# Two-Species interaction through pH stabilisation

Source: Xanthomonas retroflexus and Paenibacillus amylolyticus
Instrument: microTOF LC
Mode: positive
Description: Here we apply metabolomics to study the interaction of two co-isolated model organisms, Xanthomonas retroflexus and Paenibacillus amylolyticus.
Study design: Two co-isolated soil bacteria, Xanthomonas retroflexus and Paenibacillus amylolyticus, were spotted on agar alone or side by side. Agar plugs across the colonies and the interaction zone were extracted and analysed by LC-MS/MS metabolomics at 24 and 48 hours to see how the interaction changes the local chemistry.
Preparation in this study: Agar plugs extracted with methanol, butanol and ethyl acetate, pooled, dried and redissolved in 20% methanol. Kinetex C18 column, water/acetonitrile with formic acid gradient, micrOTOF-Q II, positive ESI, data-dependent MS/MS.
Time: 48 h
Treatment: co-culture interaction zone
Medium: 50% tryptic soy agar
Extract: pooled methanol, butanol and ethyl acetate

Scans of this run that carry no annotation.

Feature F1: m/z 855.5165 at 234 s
Dominant, above 50% of base peak: 360.1914
Major, 15-50%: 197.1335 / 263.1420 / 298.1796 / 361.2001 / 397.2459 / 496.3131
Minor, 4-15%: 169.1382 / 199.1164 / 264.1418 / 296.1984 / 369.2539 / 398.2487 / 459.2555 / 468.3179 / 478.3031 / 497.3171

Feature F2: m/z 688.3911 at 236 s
Dominant, above 50% of base peak: 169.1387 / 338.1384 / 409.2093 / 437.2042
Major, 15-50%: 155.0874 / 197.1321 / 339.1420 / 410.2247
Minor, 4-15%: 116.0766 / 127.0922 / 170.1427 / 217.1362 / 241.0876 / 245.1307 / 254.1546 / 255.1017 / 263.1421 / 292.1310 / 302.1509 / 310.2113 / 311.2097 / 320.1272 / 336.2025 / 339.2367 / 342.2067 / 367.2365 / 385.2267 / 393.2314 / 398.7483 / 417.2141 / 438.2091 / 550.2891 / 556.2891 / 573.3142 / 574.3232 / 683.4051

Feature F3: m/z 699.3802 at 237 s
Dominant, above 50% of base peak: 169.1360 / 338.1394 / 437.2047 / 579.3270
Major, 15-50%: 116.0749 / 155.0883 / 197.1312 / 409.2090 / 439.1935 / 579.8301 / 580.3278 / 650.8403 / 651.3425
Minor, 4-15%: 213.0931 / 241.0848 / 263.1443 / 302.1558 / 326.2159 / 339.1400 / 438.2003 / 459.1872 / 499.2809 / 573.3171 / 628.3394 / 641.8347

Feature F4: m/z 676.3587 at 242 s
Dominant, above 50% of base peak: 263.1426
Major, 15-50%: 217.1385 / 226.1582 / 245.1319 / 376.1731
Minor, 4-15%: 104.0530 / 120.0874 / 129.1071 / 166.0900 / 169.1373 / 181.1040 / 201.1106 / 209.0955 / 227.1565 / 229.1059 / 264.1483 / 284.1744 / 326.1758 / 360.1971 / 371.2086 / 377.1730 / 389.2223 / 417.2237 / 431.2236 / 473.2287 / 489.2398
Trace, below 4%: 136.0797 / 189.0936 / 218.1449 / 261.1356 / 361.2139 / 466.7619

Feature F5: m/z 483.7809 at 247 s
Dominant, above 50% of base peak: 169.1387 / 197.1335 / 263.1431 / 296.2001
Major, 15-50%: 140.0759 / 264.1422 / 292.1335 / 297.2049 / 310.1439 / 360.1933 / 381.2156 / 393.2522 / 395.2677 / 409.2093
Minor, 4-15%: 126.0604 / 170.1415 / 184.1454 / 185.0969 / 198.1362 / 266.1174 / 268.2054 / 293.1369 / 294.1859 / 337.1862 / 361.1981 / 365.2585 / 367.2733 / 382.2199 / 394.2535 / 396.2668 / 410.2111 / 480.2815
Trace, below 4%: 213.0950 / 279.1782 / 366.2651 / 464.3223

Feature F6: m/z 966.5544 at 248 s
Dominant, above 50% of base peak: 360.1952
Major, 15-50%: 263.1434 / 361.1969 / 409.2094 / 508.2767
Minor, 4-15%: 169.1377 / 310.1431 / 381.2168 / 480.2823 / 509.2817
Trace, below 4%: 195.1178 / 197.1324 / 264.1456 / 268.2066 / 292.1336 / 296.1984 / 362.2000 / 382.2188 / 410.2120 / 459.2599 / 481.2852 / 607.3452

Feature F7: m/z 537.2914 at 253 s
Dominant, above 50% of base peak: 226.1589 / 263.1429
Major, 15-50%: 120.0864 / 129.1075 / 136.0815 / 169.1371 / 181.1064 / 217.1373 / 240.1384 / 245.1293 / 258.1483 / 306.2216 / 326.1744 / 371.1884 / 389.2012
Minor, 4-15%: 166.0916 / 195.1194 / 197.1349 / 209.0947 / 213.1281 / 218.1413 / 231.1520 / 241.1240 / 261.1196 / 264.1466 / 265.1492 / 280.2094 / 301.1838 / 307.2253 / 354.1465 / 355.2062 / 361.2170 / 372.1823 / 376.1736 / 486.2447 / 502.2705

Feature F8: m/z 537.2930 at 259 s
Dominant, above 50% of base peak: 263.1430
Major, 15-50%: 120.0851 / 129.1072 / 136.0820 / 169.1381 / 189.0914 / 197.1339 / 217.1379 / 226.1585 / 240.1382 / 245.1357 / 264.1493 / 326.1734 / 389.1973
Minor, 4-15%: 166.0919 / 181.1332 / 195.1163 / 209.0961 / 213.1281 / 215.1250 / 218.1390 / 233.1233 / 241.1325 / 258.1505 / 290.1538 / 337.1883 / 342.1854 / 360.1944 / 361.2133 / 371.1931 / 373.2151 / 376.1728 / 482.2597 / 486.2455 / 489.2395 / 502.2662

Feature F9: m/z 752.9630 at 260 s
Dominant, above 50% of base peak: 360.1936
Major, 15-50%: 263.1429 / 361.1974
Minor, 4-15%: 264.1461 / 308.2007 / 409.2474 / 638.3495
Trace, below 4%: 126.0619 / 166.0912 / 167.1237 / 169.1370 / 183.1528 / 195.1168 / 197.1330 / 211.1477 / 265.1519 / 296.1989 / 362.2034 / 391.2340 / 395.2684 / 397.2427 / 415.7404 / 421.2824 / 424.7496 / 459.2547 / 519.2903 / 523.8164 / 525.2978 / 537.3027 / 541.2997 / 610.3558 / 620.3398 / 639.3535 / 650.3849 / 733.4271 / 751.4357

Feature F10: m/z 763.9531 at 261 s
Dominant, above 50% of base peak: 263.1432 / 360.1934
Major, 15-50%: 211.1476 / 361.1956 / 707.3972 / 707.8967
Minor, 4-15%: 183.1557 / 308.2032 / 382.1745 / 708.3939
Trace, below 4%: 264.1487 / 478.2701

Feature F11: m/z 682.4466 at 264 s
Dominant, above 50% of base peak: 185.1699 / 211.1488 / 213.1629 / 231.1751 / 404.7294 / 510.8062
Major, 15-50%: 183.1533 / 324.2318 / 376.2195 / 405.2300 / 412.7464 / 441.3064 / 447.2736 / 448.2799 / 454.2640 / 461.2662 / 461.7716 / 462.2761 / 462.7792 / 496.8038 / 511.3064 / 511.8099
Minor, 4-15%: 155.0875 / 254.1533 / 270.1852 / 313.6976 / 340.2218 / 376.7191 / 390.7299 / 405.7333 / 413.2426 / 440.2689 / 447.7778 / 448.7804 / 504.3070 / 553.3518

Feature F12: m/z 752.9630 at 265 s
Dominant, above 50% of base peak: 263.1430 / 360.1936
Major, 15-50%: 361.1960
Minor, 4-15%: 195.1191 / 211.1492 / 264.1447 / 308.1993 / 362.2019 / 409.2464
Trace, below 4%: 120.0882 / 126.0616 / 169.1407 / 183.1537 / 197.1346 / 212.1476 / 296.1974 / 367.2152 / 391.2319 / 395.2604 / 415.7353 / 424.7513 / 425.2485 / 459.2659 / 474.2894 / 519.2857 / 537.3040 / 538.2974 / 541.3017 / 620.3403 / 638.3495 / 639.3593 / 650.3914 / 733.4252 / 734.4189 / 751.4371

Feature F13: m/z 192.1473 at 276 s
Dominant, above 50% of base peak: 91.0585 / 119.0554
Minor, 4-15%: 92.0628 / 109.0705 / 118.0703 / 120.0595

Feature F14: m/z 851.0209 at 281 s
Dominant, above 50% of base peak: 169.1384 / 231.1749 / 338.1395 / 409.2096 / 437.2046
Major, 15-50%: 183.1549 / 211.1492 / 324.2312 / 410.2174 / 438.2086 / 441.3066 / 550.2889
Minor, 4-15%: 155.0862 / 197.1335 / 212.1517 / 232.1791 / 241.0859 / 310.2151 / 339.1414 / 367.2357 / 404.7277 / 442.3111 / 461.2726 / 496.8070 / 510.8033 / 511.3024 / 517.8147 / 518.3160 / 522.2945 / 551.2892 / 559.3317 / 607.3105 / 615.8747 / 616.3719 / 683.3987 / 711.3981

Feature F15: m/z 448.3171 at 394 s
Dominant, above 50% of base peak: 402.3015
Major, 15-50%: 234.1160 / 403.3032
Minor, 4-15%: 107.0528 / 135.0745 / 216.1076 / 235.1181 / 262.1118 / 280.1192 / 404.3047
Trace, below 4%: 188.1090

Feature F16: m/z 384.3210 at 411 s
Dominant, above 50% of base peak: 338.3066
Major, 15-50%: 124.1179 / 170.1219 / 339.3092
Minor, 4-15%: 152.1104 / 198.1164 / 216.1290

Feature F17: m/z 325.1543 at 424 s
Dominant, above 50% of base peak: 167.0905 / 178.0809 / 195.0851 / 205.0714 / 223.0805
Major, 15-50%: 165.0758 / 177.0740 / 179.0900 / 194.0780 / 233.0653
Minor, 4-15%: 105.0393 / 152.0671 / 166.0816 / 168.0936 / 176.0656 / 180.0919 / 192.0964 / 196.0865 / 206.0744 / 224.0829 / 251.1038
Trace, below 4%: 153.0707 / 234.0719

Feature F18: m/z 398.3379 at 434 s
Dominant, above 50% of base peak: 352.3232
Major, 15-50%: 138.1335 / 184.1368 / 353.3272
Minor, 4-15%: 128.0786 / 166.1269 / 212.1320
Trace, below 4%: 98.0658 / 99.0534 / 110.0661 / 127.0451 / 139.1372 / 142.0929 / 144.0691 / 156.0711 / 167.1283 / 170.0866 / 185.1413 / 230.1437 / 284.2622 / 354.3326

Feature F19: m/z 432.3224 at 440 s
Dominant, above 50% of base peak: 386.3067
Major, 15-50%: 172.1168 / 218.1225 / 387.3111
Minor, 4-15%: 200.1120 / 219.1247 / 246.1163 / 388.3128
Trace, below 4%: 91.0608 / 98.0638 / 99.0515 / 117.0757 / 119.0786 / 120.0844 / 131.0905 / 155.0943 / 173.1189 / 182.1003 / 201.1097 / 247.1201 / 264.1289 / 265.1267 / 284.2631

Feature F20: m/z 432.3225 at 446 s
Dominant, above 50% of base peak: 218.1226 / 386.3070
Major, 15-50%: 172.1169 / 387.3093
Minor, 4-15%: 200.1130 / 219.1251 / 246.1171 / 264.1286
Trace, below 4%: 98.0655 / 119.0798 / 120.0850 / 173.1210 / 201.1139 / 284.2618 / 388.3139

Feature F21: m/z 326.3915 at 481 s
Dominant, above 50% of base peak: 186.2271
Major, 15-50%: 187.2294
Minor, 4-15%: 184.2115

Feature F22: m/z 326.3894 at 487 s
Dominant, above 50% of base peak: 186.2250
Major, 15-50%: 187.2345

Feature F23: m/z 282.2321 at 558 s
Dominant, above 50% of base peak: 134.1018
Major, 15-50%: 210.1315 / 211.1391
Minor, 4-15%: 135.1065 / 212.1402
Trace, below 4%: 106.0698 / 169.0946 / 170.0986 / 196.1094 / 224.1436

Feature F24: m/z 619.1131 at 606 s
Dominant, above 50% of base peak: 540.0048
Major, 15-50%: 274.9334 / 331.9523 / 351.9664 / 393.9708 / 413.9742 / 415.9718 / 455.9863 / 475.9940 / 477.9915 / 558.0155
Minor, 4-15%: 289.9480 / 290.9296 / 301.0615 / 329.9542 / 361.0329

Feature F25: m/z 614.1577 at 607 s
Dominant, above 50% of base peak: 225.0494 / 285.0155 / 355.0724
Major, 15-50%: 167.0627 / 223.0680 / 267.0032 / 281.0570 / 286.0144 / 299.0656 / 301.0615 / 356.0729 / 357.0695 / 359.0340
Minor, 4-15%: 149.0509 / 207.0364 / 224.0707 / 226.0499 / 227.0422 / 268.0002 / 268.9873 / 282.0568 / 283.0404 / 287.0132 / 300.0645 / 303.0264 / 341.0233 / 344.9870 / 358.0716 / 360.0296 / 361.0327 / 371.1029 / 373.0891 / 400.9897 / 418.9947

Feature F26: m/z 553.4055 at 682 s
Dominant, above 50% of base peak: 313.1838
Major, 15-50%: 314.1876
Minor, 4-15%: 315.1835
Trace, below 4%: 263.2025 / 264.2026 / 312.1773

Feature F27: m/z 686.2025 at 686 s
Dominant, above 50% of base peak: 223.0678 / 299.0647 / 355.0704
Major, 15-50%: 225.0474 / 281.0549 / 285.0122 / 300.0647 / 356.0733 / 359.0295
Minor, 4-15%: 207.0353 / 224.0712 / 226.0484 / 267.0011 / 268.0037 / 282.0538 / 286.0151 / 287.0096 / 297.0847 / 301.0617 / 341.0190 / 357.0699 / 358.0688 / 360.0249 / 361.0270 / 371.1027 / 373.0863 / 429.0840 / 430.0857
Trace, below 4%: 227.0317 / 303.0228

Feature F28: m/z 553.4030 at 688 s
Dominant, above 50% of base peak: 313.1842
Major, 15-50%: 314.1867
Minor, 4-15%: 263.2042 / 312.1752 / 315.1812 / 551.3799

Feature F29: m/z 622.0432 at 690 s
Dominant, above 50% of base peak: 313.1865 / 540.0082 / 558.0121
Major, 15-50%: 331.9584 / 393.9716 / 455.9871 / 475.9961 / 477.9869

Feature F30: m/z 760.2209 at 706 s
Dominant, above 50% of base peak: 223.0677 / 299.0654 / 355.0710
Major, 15-50%: 225.0491 / 281.0545 / 285.0135 / 300.0663 / 356.0722 / 357.0688 / 359.0291
Minor, 4-15%: 224.0702 / 226.0476 / 267.0016 / 282.0574 / 286.0137 / 287.0099 / 297.0863 / 301.0632 / 341.0226 / 360.0306 / 361.0253 / 371.1023 / 373.0848 / 429.0899 / 430.0903
Trace, below 4%: 149.0481 / 167.0592 / 207.0367 / 227.0386 / 268.0013 / 283.0485 / 303.0223 / 343.0152 / 358.0693 / 372.1029 / 431.0865

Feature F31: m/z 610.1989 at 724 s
Dominant, above 50% of base peak: 355.0714
Major, 15-50%: 221.0886 / 239.0985 / 267.0023 / 281.0559 / 285.0138 / 299.0659 / 356.0723 / 357.0686 / 418.9961
Minor, 4-15%: 147.0714 / 149.0508 / 167.0602 / 222.0893 / 225.0460 / 240.0995 / 268.9890 / 286.0127 / 287.0116 / 300.0654 / 301.0618 / 303.0249 / 344.9779 / 373.0807 / 400.9860 / 401.9863 / 415.0373 / 419.9967
Trace, below 4%: 241.0970 / 268.0060 / 282.0580 / 283.0461 / 326.9708 / 358.0706 / 416.0375 / 420.9911

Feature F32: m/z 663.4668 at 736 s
Dominant, above 50% of base peak: 495.2669 / 551.3276
Major, 15-50%: 383.1407 / 439.2047 / 440.2074 / 496.2709 / 552.3315 / 607.3930
Minor, 4-15%: 327.0842 / 497.2693 / 553.3341

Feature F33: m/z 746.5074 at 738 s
Dominant, above 50% of base peak: 495.2671 / 551.3285 / 607.3923
Major, 15-50%: 439.2041 / 496.2686 / 552.3339 / 608.3928 / 663.4511
Minor, 4-15%: 383.1427 / 440.2087 / 553.3389 / 609.3993 / 664.4589

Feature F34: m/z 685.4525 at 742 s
Dominant, above 50% of base peak: 496.2658

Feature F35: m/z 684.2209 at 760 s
Dominant, above 50% of base peak: 355.0714 / 359.0302
Major, 15-50%: 221.0877 / 225.0457 / 239.0996 / 240.1015 / 285.0147 / 299.0643 / 341.0211 / 356.0705 / 360.0300 / 361.0266 / 429.0899 / 430.0905
Minor, 4-15%: 149.0463 / 167.0599 / 207.0387 / 223.0719 / 226.0478 / 227.0326 / 266.9996 / 281.0534 / 286.0115 / 300.0612 / 301.0576 / 342.0232 / 343.0151 / 357.0724 / 400.9839 / 418.9987 / 431.0860 / 475.0022
